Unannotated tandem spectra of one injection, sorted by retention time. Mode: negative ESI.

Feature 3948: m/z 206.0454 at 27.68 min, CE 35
79.9557  7
165.9992  2
166.0319  2
166.0528  100
167.0560  2
188.9369  2

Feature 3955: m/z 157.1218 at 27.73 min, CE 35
90.9697  10
95.0488  3
113.0592  10
128.8673  3
157.1218  100

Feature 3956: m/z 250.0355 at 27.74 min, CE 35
79.9558  3
165.9960  1
166.0257  1
166.0293  2
166.0528  100

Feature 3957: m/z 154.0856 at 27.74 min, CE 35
51.4148  6
52.2724  6
53.4720  6
54.3492  7
55.3962  7
56.5215  7
66.4312  7
79.7884  6
85.0029  9
127.0248  19
154.0858  100

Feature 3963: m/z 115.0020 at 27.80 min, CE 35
68.9942  11
71.0123  100
71.0486  10
100.0044  4
115.0021  9

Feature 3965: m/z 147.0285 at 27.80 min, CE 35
61.9869  58
68.9945  51
69.9884  64
102.8900  57
147.0273  100

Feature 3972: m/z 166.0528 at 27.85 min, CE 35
68.9942  6
79.9351  1
79.9557  35
80.9636  3
122.9658  1
166.0527  100

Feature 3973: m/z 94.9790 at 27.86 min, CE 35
76.9684  100
94.9790  81

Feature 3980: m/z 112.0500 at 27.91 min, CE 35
65.0383  4
66.2293  4
68.9942  45
75.3515  4
83.2994  4
85.7591  4
112.0501  100

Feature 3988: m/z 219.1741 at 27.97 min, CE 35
219.0819  1
219.1157  1
219.1314  1
219.1742  100
219.2082  1
219.2543  1

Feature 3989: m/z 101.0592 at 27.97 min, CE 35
56.9943  100
60.9916  62
61.9868  3
99.0410  6
101.0592  97

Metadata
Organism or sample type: Mus musculus
Mass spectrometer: Thermo Q Exactive Orbitrap
Preparation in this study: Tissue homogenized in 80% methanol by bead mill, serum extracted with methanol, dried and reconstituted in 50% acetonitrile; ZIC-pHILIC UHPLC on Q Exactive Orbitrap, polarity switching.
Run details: material: fetal brain; time: embryonic day 12; genotype: wild type dam; health: normal pregnancy (euglycemic); treatment: 13C-glucose infusion of dam for 3 hours
Title: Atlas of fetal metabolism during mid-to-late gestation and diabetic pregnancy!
